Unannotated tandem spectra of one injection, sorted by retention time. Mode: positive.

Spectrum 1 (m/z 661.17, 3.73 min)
mass  Intensity
543.2760  14
557.2067  14
573.2318  81
574.2419  100
575.2143  15
588.2991  22
589.3194  17
600.1904  24
601.2256  70
602.3294  18
615.2032  19
616.3412  22
617.1816  93
628.1316  66
629.2597  76
632.2200  34
633.1896  54
643.2341  31

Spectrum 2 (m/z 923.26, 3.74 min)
mass  Intensity
600.2343  20
601.2141  23
611.2092  15
612.2725  9
613.2360  22
625.1703  11
626.3665  10
627.2253  60
642.5398  7
643.2318  73
644.2453  43
645.2046  100
646.1577  7
879.2871  35
890.3105  6
903.3253  9
904.3690  20
905.2538  48

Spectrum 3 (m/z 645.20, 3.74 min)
mass  Intensity
541.2711  6
557.2272  10
558.2909  8
567.2540  10
585.1956  21
594.2880  15
595.3405  7
598.1865  7
599.2173  28
600.4290  8
601.2238  31
612.1780  16
613.1844  28
616.1273  30
617.1534  24
626.1246  17
627.1979  100
628.3476  8

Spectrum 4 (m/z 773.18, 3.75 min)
mass  Intensity
365.3529  56
427.4273  12
469.3743  10
505.1906  9
561.3943  21
579.3583  42
597.5175  12
621.3220  8
639.4024  25
657.2681  19
677.5402  9
681.2612  23
695.3461  8
719.3754  11
737.4173  41
753.6194  10
754.7646  37
755.4698  100

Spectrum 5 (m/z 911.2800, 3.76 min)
mass  Intensity
599.2221  8
613.1479  100
614.2244  49
615.2015  19
630.2585  18
631.1858  54
632.1647  20
633.1860  6
891.2656  43
892.2538  38
893.2718  8

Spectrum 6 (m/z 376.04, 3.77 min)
mass  Intensity
157.0495  30
158.9785  39
171.0421  35
197.1308  22
209.0524  19
211.0144  16
249.1976  31
251.2150  23
285.2594  16
305.2630  16
315.1441  22
333.0364  17
339.1954  25
343.2670  15
347.2084  15
357.2577  100
358.2650  93
359.2318  60

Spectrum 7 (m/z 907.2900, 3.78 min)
mass  Intensity
569.2209  10
595.2173  7
597.2039  26
611.2099  95
627.2033  100
628.2160  58
629.1561  98
630.1597  4
879.5233  5
889.2023  59

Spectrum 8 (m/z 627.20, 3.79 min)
mass  Intensity
539.2291  5
540.2722  4
566.2715  5
567.2238  100
568.1198  47
578.2269  10
595.1343  27
596.2377  12
599.1677  12
600.2576  6

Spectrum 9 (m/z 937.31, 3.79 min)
mass  Intensity
572.2734  12
599.1880  7
615.1044  17
625.1989  10
627.1994  66
631.1031  6
641.2332  15
657.1989  26
658.3698  34
659.1801  100
660.1927  9
819.3924  12
850.4062  8
865.3170  5
893.2549  9
904.6999  5
905.3262  17
919.2079  6

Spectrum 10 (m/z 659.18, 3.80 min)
mass  Intensity
491.2222  12
492.2045  33
541.1854  14
555.1321  12
571.1757  23
572.2056  100
573.3180  9
587.2831  10
598.1534  13
599.2753  61
600.2377  10
609.0458  10
613.1387  10
615.1370  68
626.0801  25
627.2103  86
631.1973  52
641.2316  24

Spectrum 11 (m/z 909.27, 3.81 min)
mass  Intensity
569.3281  7
570.3041  4
597.2255  23
598.1634  12
599.2148  8
611.2151  75
612.2015  42
613.2434  88
628.4067  23
629.2098  100
630.1901  51
631.1376  35
879.4263  5
880.4642  4
889.2640  46
890.2906  53
891.3174  33

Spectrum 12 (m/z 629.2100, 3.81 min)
mass  Intensity
541.1957  12
568.1463  21
569.1378  87
570.1544  34
578.2303  15
579.1533  10
580.2358  16
596.4743  12
597.1991  100
598.2055  37
601.1821  17
602.2473  9
611.1910  76
612.2482  10

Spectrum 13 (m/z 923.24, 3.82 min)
mass  Intensity
595.1806  4
599.1984  4
600.2364  12
601.2518  15
611.1905  11
612.2341  6
613.2710  13
625.1755  20
626.2330  14
627.2596  66
643.2138  89
644.2311  47
645.2020  100
879.3119  27
895.4175  6
903.2342  19
904.2138  30
905.2160  54

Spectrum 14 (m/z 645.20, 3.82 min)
mass  Intensity
539.2166  7
541.2945  5
558.1517  7
567.1978  10
584.3067  11
585.2779  21
594.2244  15
595.2602  9
598.2844  18
599.1765  39
601.2495  22
612.1401  6
613.1378  18
616.1435  33
617.2487  30
626.1671  35
627.1677  100
628.2758  5

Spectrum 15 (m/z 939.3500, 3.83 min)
mass  Intensity
615.1943  15
616.1733  16
617.1930  35
627.2331  46
628.2260  26
629.2038  37
641.2402  10
643.2258  15
658.1815  12
659.1483  100
660.1368  52
661.1220  89
662.1363  13
893.2409  13
895.3521  24
905.2559  18
906.2487  13
907.2755  13

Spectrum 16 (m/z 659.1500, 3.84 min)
mass  Intensity
492.2467  33
541.1285  12
555.2833  16
571.2128  20
572.2470  100
573.1831  54
587.2361  19
599.1840  64
600.2087  34
601.2874  15
609.1013  12
615.1709  84
616.2000  33
627.2160  84
628.2197  31
631.1815  43
632.2134  20
641.2676  39

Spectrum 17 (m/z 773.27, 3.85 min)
mass  Intensity
365.3261  7
371.3165  11
409.1765  9
427.2811  9
469.3304  15
487.2859  12
547.4106  7
561.4365  16
579.3830  60
597.2654  19
621.4361  16
639.3511  55
657.2580  19
677.3273  9
681.3955  27
695.3572  23
737.3467  29
755.2880  100

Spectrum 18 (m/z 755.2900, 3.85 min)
mass  Intensity
329.2712  13
359.2846  10
371.1825  12
377.2121  13
399.2179  10
523.2511  15
543.3095  9
547.3218  11
561.4304  31
579.3685  51
597.2690  14
621.4594  19
639.4271  100
657.2686  17
663.4677  28
677.4621  10
695.4308  31
737.4637  100

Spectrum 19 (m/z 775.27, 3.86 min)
mass  Intensity
313.3281  15
339.2394  13
427.3683  6
470.2174  10
562.4703  12
579.3365  11
580.3608  44
595.3547  13
598.3321  16
622.3397  10
639.3997  8
640.3596  45
658.3798  14
682.2941  20
696.2498  22
738.3749  29
756.2402  100
757.3943  8

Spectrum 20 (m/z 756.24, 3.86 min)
mass  Intensity
287.1853  11
329.3238  13
506.3708  13
561.3445  37
562.4261  34
579.4340  30
580.5045  40
621.4792  21
622.2672  16
639.3819  24
640.4123  98
663.4365  17
664.5041  19
695.7645  17
696.4006  34
737.7072  51
738.4413  100
739.3368  12

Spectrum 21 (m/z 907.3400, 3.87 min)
mass  Intensity
569.2190  9
595.2892  6
596.4283  5
597.2004  25
611.1680  84
627.1854  100
628.2543  63
629.1985  86
879.4697  8
889.2125  52

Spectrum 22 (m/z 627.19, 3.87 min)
mass  Intensity
539.1855  7
567.1686  100
568.2190  50
578.2778  10
595.1404  27
596.2101  10
599.2031  9
600.3248  5

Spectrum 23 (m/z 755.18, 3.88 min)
mass  Intensity
329.2562  5
353.2435  6
371.1545  5
381.2266  6
409.2892  5
431.2383  11
469.3850  7
529.2630  7
561.3893  15
579.4479  45
621.3964  17
638.8458  7
639.4507  86
657.3478  23
663.3953  20
677.5049  7
695.4167  30
737.3958  100

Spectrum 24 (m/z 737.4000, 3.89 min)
mass  Intensity
359.3762  13
371.3747  12
405.3875  17
423.2213  10
501.1036  15
529.4004  15
542.2068  12
543.3318  15
561.4108  24
621.3698  100
638.7127  14
639.3724  22
645.4135  20
677.4979  33
678.5671  11
681.4485  13
719.6130  17
720.6290  11

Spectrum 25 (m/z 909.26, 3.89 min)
mass  Intensity
569.2676  6
570.2695  5
597.1790  21
598.1805  10
599.1473  7
611.2236  65
612.2465  37
613.1938  76
628.1545  18
629.2044  100
630.2284  48
631.1720  30
879.4703  5
889.2322  41
890.2585  46
891.3008  24

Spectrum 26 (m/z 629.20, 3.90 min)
mass  Intensity
541.2166  10
542.2086  5
568.3726  24
569.2168  81
570.3071  32
578.1627  15
579.1552  9
580.2230  16
596.0922  7
597.1815  100
598.1334  32
601.2568  20
602.2409  12
611.1959  56
612.2191  14

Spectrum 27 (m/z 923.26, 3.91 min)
mass  Intensity
599.2718  5
600.2917  13
601.2372  12
611.1188  8
613.3183  11
625.1533  21
626.2910  16
627.2534  67
643.1685  91
644.2122  51
645.2119  100
646.2285  7
879.3655  24
895.4548  8
903.3011  22
904.3854  43
905.3674  51

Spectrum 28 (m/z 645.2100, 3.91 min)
mass  Intensity
539.1389  7
541.3221  5
567.2773  8
584.2060  7
585.2086  17
594.1993  17
595.2762  9
598.1674  13
599.2141  30
600.3233  5
601.1880  22
612.1816  9
613.1453  16
616.2126  28
617.3036  26
626.1337  39
627.1828  100
628.2737  5

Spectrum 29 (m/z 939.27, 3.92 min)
mass  Intensity
615.2122  21
616.3782  18
617.2455  29
627.2048  39
628.2432  23
629.2477  29
641.2018  11
643.2203  15
658.3214  14
659.2102  100
660.1420  54
661.1071  88
867.3702  10
893.3531  16
894.3067  11
895.2851  25
905.2703  17
906.3006  10

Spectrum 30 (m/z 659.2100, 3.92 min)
mass  Intensity
492.3148  27
541.2282  20
555.2873  16
571.2544  20
572.1805  90
573.3169  50
586.2280  16
599.1616  49
600.2438  21
609.1774  20
615.1276  100
616.1416  39
627.1669  89
628.1840  30
631.2499  49
632.1467  24
641.1349  39
642.0898  16

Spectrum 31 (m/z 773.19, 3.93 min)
mass  Intensity
353.2766  8
371.3052  11
409.3505  9
427.2245  9
469.3005  11
487.2491  11
529.2761  7
547.3591  9
561.4081  15
579.4620  57
597.3632  19
621.4324  16
639.3637  55
657.4233  17
681.4185  25
695.4667  17
737.4095  31
755.3279  100

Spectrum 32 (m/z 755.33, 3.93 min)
mass  Intensity
247.1297  6
329.2324  11
377.3682  7
399.2831  7
427.2291  6
481.3611  6
485.0709  5
523.3564  9
543.4761  11
561.3188  30
579.4842  37
621.3954  20
639.3906  97
657.4119  9
663.5695  37
677.4289  12
695.3500  35
737.3821  100

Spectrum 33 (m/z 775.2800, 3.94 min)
mass  Intensity
313.3110  11
339.2826  13
470.3384  9
562.3564  13
579.3651  13
580.4039  44
594.9799  12
598.4579  12
622.3594  14
639.2946  16
640.3337  45
658.4399  15
681.3281  11
682.3405  19
696.3038  22
738.4182  24
755.4173  41
756.3176  100

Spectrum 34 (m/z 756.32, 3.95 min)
mass  Intensity
377.4384  11
524.4371  10
561.4247  22
562.3753  32
579.3976  16
580.3706  39
621.4854  13
622.3378  37
639.4760  19
640.4286  85
658.4225  9
663.3096  10
664.4963  22
677.7410  9
696.6708  13
737.4813  30
738.4770  100
739.6514  12

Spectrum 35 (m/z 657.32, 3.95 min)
mass  Intensity
267.2110  8
383.3005  9
402.3171  11
431.3696  8
461.3389  7
488.4564  7
505.2263  11
561.4239  7
579.5010  11
580.4417  17
596.2679  10
597.3815  100
598.4766  45
625.1796  7
626.0990  7
638.5189  13
639.2925  63
640.4084  21

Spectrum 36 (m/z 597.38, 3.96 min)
mass  Intensity
239.1628  27
351.0842  29
371.1196  58
372.3118  54
482.2061  55
490.4761  35
517.5225  38
519.4109  27
535.2669  31
537.3329  75
541.2034  46
553.1600  42
561.6889  30
564.5162  38
569.1489  57
579.4109  95
580.4512  36
582.1581  100

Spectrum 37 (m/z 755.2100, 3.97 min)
mass  Intensity
353.2687  5
371.2136  5
407.4150  4
409.1822  6
431.3009  9
469.2817  5
487.2269  5
529.3271  7
561.3588  16
579.3726  52
597.4258  4
621.3157  21
639.4285  100
657.3486  32
663.3195  12
695.4617  38
737.3903  87

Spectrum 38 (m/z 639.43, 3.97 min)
mass  Intensity
267.1015  7
275.0113  6
327.1518  6
333.3969  6
347.2230  9
375.2166  11
409.1051  8
427.3900  16
431.2664  7
457.0779  6
469.4533  11
481.2330  7
519.4720  6
523.2847  13
561.5873  7
579.4464  100
581.3823  13
621.3051  43

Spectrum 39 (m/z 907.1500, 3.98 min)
mass  Intensity
569.2017  10
595.2181  6
596.1713  5
597.2296  23
611.2101  80
627.2024  100
628.2344  57
629.2034  88
879.4964  6
889.2294  30

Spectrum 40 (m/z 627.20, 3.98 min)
mass  Intensity
539.1243  6
567.1509  100
568.1486  45
578.2351  9
595.1326  26
596.2672  11
599.2379  9

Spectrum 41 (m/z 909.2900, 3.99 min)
mass  Intensity
569.1793  7
570.2607  4
597.1506  21
598.1906  11
599.2903  7
611.2126  62
612.2294  37
613.2123  74
628.3266  23
629.1591  100
630.1907  52
631.1666  33
879.4704  6
889.2859  39
890.2973  49
891.2652  30

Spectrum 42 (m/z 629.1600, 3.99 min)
mass  Intensity
541.2278  11
542.2164  5
568.2321  20
569.1666  91
570.2040  32
578.1286  15
579.1749  9
580.1728  17
596.4147  11
597.2121  100
598.2769  30
601.1887  19
602.2717  11
611.1844  66
612.2980  8

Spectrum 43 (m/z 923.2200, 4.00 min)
mass  Intensity
599.2466  5
600.2348  11
601.2660  14
611.1915  8
612.2073  5
613.3510  11
625.1669  24
626.1751  15
627.2242  65
643.1259  90
644.1751  49
645.1984  100
646.1838  4
879.3520  21
895.5380  7
903.2496  21
904.2372  36
905.2231  51

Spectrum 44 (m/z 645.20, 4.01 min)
mass  Intensity
541.2943  5
558.1718  6
566.2200  5
567.2828  8
584.2797  7
585.1921  23
594.1637  11
595.1836  12
598.1615  14
599.1892  37
600.3666  5
601.2763  24
612.1525  8
613.2801  22
616.1846  31
617.2197  27
626.1392  37
627.1718  100

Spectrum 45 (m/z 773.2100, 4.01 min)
mass  Intensity
353.2813  7
371.2062  11
409.3176  9
427.2040  11
469.2715  14
487.3141  11
547.3894  10
561.4621  20
579.4620  64
597.3678  21
621.4490  14
639.3300  57
657.3537  17
677.4577  7
681.3907  31
695.3275  20
737.4006  28
755.3583  100

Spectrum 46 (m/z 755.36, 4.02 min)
mass  Intensity
329.2740  12
377.0247  9
389.3026  10
469.3646  12
505.3940  13
523.2578  14
543.4478  12
547.3193  12
561.4615  22
579.4010  41
597.2965  12
621.4506  21
639.4174  82
657.3007  11
663.3561  23
677.1729  23
695.5121  20
737.4523  100

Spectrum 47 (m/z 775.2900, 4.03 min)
mass  Intensity
313.2392  25
339.2780  14
470.2432  9
562.3807  16
579.3751  16
580.4473  47
595.4776  15
598.3605  14
622.4367  15
639.4193  15
640.3239  50
658.4321  22
682.4420  21
696.3203  17
738.3431  24
755.6166  32
756.3773  100
757.4049  11

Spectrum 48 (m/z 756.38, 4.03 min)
mass  Intensity
377.1570  9
505.3669  12
506.3777  9
524.1920  12
561.2905  13
562.3422  33
580.3388  12
621.4421  15
622.2964  22
639.2636  37
640.4185  66
658.4053  9
663.4783  16
664.4501  25
678.5267  13
696.5002  24
737.3766  39
738.4360  100

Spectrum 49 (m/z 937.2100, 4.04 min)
mass  Intensity
572.2374  10
599.2966  5
614.4091  6
615.2001  20
625.1401  8
626.1623  4
627.2150  50
631.2225  6
641.2350  16
657.2693  18
658.3765  26
659.1945  100
819.4682  9
850.4039  5
865.3715  9
893.2026  15
905.3258  16
919.4417  5

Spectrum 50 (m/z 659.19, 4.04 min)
mass  Intensity
491.1907  8
492.2221  26
555.2274  13
565.1848  7
571.2273  31
572.2385  77
586.2576  7
587.1727  18
598.1867  11
599.2917  47
603.3156  8
609.2385  16
613.2181  11
615.0908  100
626.1276  18
627.1906  68
631.2841  52
641.1734  37

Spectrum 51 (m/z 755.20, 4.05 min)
mass  Intensity
215.0947  6
353.2659  8
409.1478  7
431.3049  6
523.3295  6
529.2693  5
561.4354  14
579.3990  58
597.4195  9
621.3511  16
639.3294  100
657.4508  23
663.2896  17
677.4256  7
695.3853  37
719.3080  5
737.3745  100
738.4517  6

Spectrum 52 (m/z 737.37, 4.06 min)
mass  Intensity
341.0718  9
345.1865  10
371.2086  13
377.2516  11
397.2172  14
431.2451  9
505.2207  12
513.2802  12
529.5807  15
561.3516  74
579.2733  9
585.3589  10
621.3511  100
639.4352  27
645.3359  28
677.4236  52
678.5299  17
719.3548  26

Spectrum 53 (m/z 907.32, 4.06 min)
mass  Intensity
569.1613  11
595.1793  7
596.3696  7
597.1704  24
611.1642  88
612.2324  6
626.3082  5
627.2220  100
628.2275  63
629.1675  94
630.0900  9
879.4654  8
889.2226  62

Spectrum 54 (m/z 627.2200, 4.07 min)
mass  Intensity
539.1844  7
567.1135  100
568.1815  45
578.2004  9
595.1499  27
596.2727  11
599.1259  9

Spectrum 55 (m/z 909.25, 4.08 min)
mass  Intensity
569.2446  6
570.2776  5
597.2141  22
598.2154  11
599.2580  8
611.2580  70
612.2248  40
613.1973  83
628.2476  20
629.1915  100
630.1915  54
631.1741  32
879.4602  8
889.2390  46
890.2604  52
891.2531  38

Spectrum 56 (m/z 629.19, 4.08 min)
mass  Intensity
541.1132  14
542.2416  7
568.3591  34
569.1539  88
570.2639  37
578.1219  18
579.1711  12
580.1985  17
596.4236  11
597.1530  100
598.2208  35
601.2313  19
602.2901  8
611.1677  65
612.1791  12

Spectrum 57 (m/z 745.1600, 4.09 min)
mass  Intensity
285.2903  14
309.2143  8
313.2650  7
337.2699  10
409.1171  8
431.2458  7
469.2593  9
487.2256  10
547.5459  11
561.3650  11
579.4709  44
597.4847  9
639.3816  39
653.3399  29
657.3543  13
667.3155  11
709.4327  23
727.2783  100

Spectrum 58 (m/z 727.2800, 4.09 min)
mass  Intensity
201.8844  13
289.2307  13
296.2322  16
371.1949  15
409.1162  20
505.3969  15
519.3527  22
561.3233  38
579.4207  23
621.3976  18
632.6317  13
635.3304  55
639.4051  89
649.5740  27
667.2711  12
669.1984  13
708.8748  92
709.5619  100

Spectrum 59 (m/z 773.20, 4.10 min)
mass  Intensity
353.2710  6
371.2983  10
409.3389  10
427.3131  10
469.3113  13
487.3833  12
547.3147  10
561.3282  17
579.3243  55
597.3596  18
621.4027  16
639.3808  46
657.4661  14
677.3510  7
681.3007  27
695.3391  18
737.4273  29
755.3614  100

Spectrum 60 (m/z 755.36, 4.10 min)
mass  Intensity
345.2572  7
377.0904  11
389.2676  12
409.0477  8
427.2437  13
469.3195  11
505.3107  7
523.2753  10
547.3788  11
561.5182  31
579.3674  44
621.4131  17
639.3271  86
657.4499  10
663.4105  46
677.3693  13
695.3224  39
737.4561  100

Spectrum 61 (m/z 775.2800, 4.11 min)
mass  Intensity
313.2511  21
339.2744  22
562.3505  13
579.6143  21
580.3890  36
594.5638  10
595.4024  20
598.3400  14
622.4188  13
639.3245  13
640.3645  58
658.4451  18
682.3392  29
696.4031  18
738.4350  30
755.6318  42
756.4373  100
757.4302  12

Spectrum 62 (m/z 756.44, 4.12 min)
mass  Intensity
371.2285  11
372.3815  11
561.4581  13
562.3580  21
579.4860  27
580.3705  36
621.5556  10
622.3478  15
639.3758  39
640.3920  62
658.4233  10
663.2606  14
664.3492  28
677.6315  12
678.5446  10
696.5429  26
737.4925  39
738.5158  100

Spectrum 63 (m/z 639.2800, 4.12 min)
mass  Intensity
383.3730  4
409.1232  5
431.3345  6
469.3426  7
523.3824  6
547.3748  4
561.2906  7
578.3113  5
579.3578  100
580.3339  18
581.2883  5
594.1956  5
620.6058  8
621.4854  20
622.4309  4

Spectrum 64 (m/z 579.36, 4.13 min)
mass  Intensity
194.8850  65
221.1567  72
248.9923  48
251.0500  49
261.2076  61
339.3001  65
371.3978  61
392.3638  49
409.1937  100
423.3851  64
424.3969  63
456.8253  81
457.4863  61
495.4541  59
521.2269  77
522.4879  74
523.2896  72
561.4216  90

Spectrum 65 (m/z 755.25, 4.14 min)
mass  Intensity
313.2682  5
353.2560  7
381.2612  5
391.2680  4
427.2975  5
431.3201  8
469.2027  5
487.3021  5
529.3357  8
561.4082  9
579.3093  52
597.5026  5
621.4949  21
639.3616  100
657.4333  23
663.3694  14
695.4351  36
737.4173  89

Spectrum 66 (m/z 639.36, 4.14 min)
mass  Intensity
215.0763  7
263.3113  6
303.2153  6
347.1425  5
371.1483  5
383.2988  7
409.2845  11
427.2102  7
431.2280  15
457.2910  9
469.3812  6
487.3625  7
519.5302  6
579.4695  100
580.7385  7
581.6439  5
583.5389  7
621.4268  41

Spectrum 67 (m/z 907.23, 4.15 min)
mass  Intensity
569.2144  9
595.1826  7
596.3254  5
597.2532  22
611.2409  77
627.1635  100
628.1602  57
629.1581  88
879.5685  7
889.2068  37

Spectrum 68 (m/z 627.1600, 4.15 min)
mass  Intensity
539.1931  6
551.2359  5
567.1035  100
568.1628  48
578.2448  7
595.1132  23
596.1929  8
599.1752  8
600.2366  5

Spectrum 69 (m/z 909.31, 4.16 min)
mass  Intensity
569.2766  5
570.2333  5
597.1953  23
598.2142  11
599.2983  6
611.2316  64
612.2621  37
613.2375  80
628.3121  22
629.2310  100
630.2630  52
631.2001  30
879.4936  6
889.2774  34
890.2930  51
891.3052  42

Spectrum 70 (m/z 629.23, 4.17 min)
mass  Intensity
541.2370  9
542.2332  5
568.4227  26
569.1922  80
570.1763  38
578.2244  13
579.1938  12
580.2666  16
597.1351  100
598.2303  30
601.1658  21
602.3184  8
611.2009  57
612.1630  12

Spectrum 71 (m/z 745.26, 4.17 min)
mass  Intensity
285.2066  8
371.2795  8
409.2889  8
427.2452  8
441.3062  10
487.2426  8
547.3184  9
561.4137  19
579.4195  61
597.3942  20
621.4197  13
639.4251  55
649.4437  8
653.2275  28
657.3465  18
667.3244  25
709.3740  39
727.3064  100

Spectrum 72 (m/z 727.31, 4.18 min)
mass  Intensity
239.2148  11
375.3280  12
377.3730  17
400.9987  11
427.2425  11
459.4980  12
523.3958  15
561.3129  58
579.3614  60
621.3574  59
635.4739  38
639.3224  100
649.2668  9
657.3690  24
667.0336  10
667.6833  21
708.8564  14
709.5009  78

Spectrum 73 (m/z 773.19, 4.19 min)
mass  Intensity
313.2814  9
371.1481  11
409.2363  9
427.3041  10
469.2588  11
487.2827  9
547.3989  11
561.3939  15
579.3734  48
593.2728  8
597.4683  16
621.3271  13
639.4052  47
657.4370  16
681.2743  26
695.2974  17
737.3924  29
755.3574  100

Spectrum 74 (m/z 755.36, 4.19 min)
mass  Intensity
221.2204  5
329.3272  10
371.1177  5
377.2854  6
427.2629  6
469.3775  5
505.3499  6
523.4248  16
561.2197  27
579.3156  33
583.4081  7
597.3448  7
621.3474  27
639.3450  73
663.4792  32
677.2557  12
695.4510  26
737.4620  100

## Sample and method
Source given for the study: Uncultured marine microbial community
Acquired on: LTQ
Setting: water column depth 140 m
Method: positive ionization, LTQ
Extract: intact polar lipids
Material: marine particulate organic matter
Title: Intact Polar Lipids from Marine Particulate Org Surface
